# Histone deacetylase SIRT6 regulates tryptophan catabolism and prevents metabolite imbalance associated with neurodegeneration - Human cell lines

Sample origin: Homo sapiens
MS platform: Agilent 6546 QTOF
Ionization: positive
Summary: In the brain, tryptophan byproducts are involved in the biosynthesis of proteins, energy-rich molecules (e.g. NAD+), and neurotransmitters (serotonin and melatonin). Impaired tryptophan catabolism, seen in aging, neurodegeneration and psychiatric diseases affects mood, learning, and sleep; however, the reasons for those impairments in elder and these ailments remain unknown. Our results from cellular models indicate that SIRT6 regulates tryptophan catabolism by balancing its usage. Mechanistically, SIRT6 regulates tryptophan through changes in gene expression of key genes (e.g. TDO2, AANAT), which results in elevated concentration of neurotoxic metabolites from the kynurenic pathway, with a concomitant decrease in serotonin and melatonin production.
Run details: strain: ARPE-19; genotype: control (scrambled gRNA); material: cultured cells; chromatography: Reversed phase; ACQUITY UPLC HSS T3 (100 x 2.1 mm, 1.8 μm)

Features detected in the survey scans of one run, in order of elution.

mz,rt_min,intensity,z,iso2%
197.128,6.53,1.4e5,1,-
340.162,6.53,5.0e4,-,-
283.125,6.53,2.0e4,-,-
177.099,6.55,1.2e5,1,-
115.087,6.55,8.1e4,-,-
204.060,6.55,6.9e4,-,-
90.976,6.55,6.0e4,-,-
96.080,6.55,4.6e4,-,-
117.549,6.55,4.5e4,-,-
246.126,6.55,4.4e4,-,-
194.031,6.55,4.3e4,-,-
369.212,6.55,3.7e4,1,-
327.100,6.55,3.2e4,-,-
245.185,6.55,3.1e4,-,-
255.042,6.55,2.7e4,-,-
125.535,6.55,2.6e4,-,-
424.210,6.55,2.6e4,-,-
153.578,6.55,2.4e4,-,-
311.127,6.55,2.1e4,-,-
109.560,6.55,2.0e4,-,-
114.297,6.55,2.0e4,-,-
97.036,6.55,1.9e4,-,-
239.070,6.55,1.9e4,-,-
380.111,6.57,5.6e4,-,-
439.675,6.57,4.0e4,2,-
80.948,6.57,2.4e4,-,-
551.965,6.57,2.3e4,-,-
832.113,6.57,2.1e4,1,-
349.696,6.57,1.9e4,2,-
174.123,6.57,1.8e4,-,-
498.017,6.59,1.6e5,2,-
281.112,6.59,1.4e5,1,-
663.687,6.59,1.2e5,3,-
102.091,6.59,8.9e4,-,-
340.464,6.59,4.8e4,3,-
498.769,6.59,4.4e4,-,-
536.270,6.59,3.4e4,1,-
995.026,6.59,2.4e4,2,-
203.139,6.59,2.2e4,-,-
231.120,6.59,1.9e4,-,-
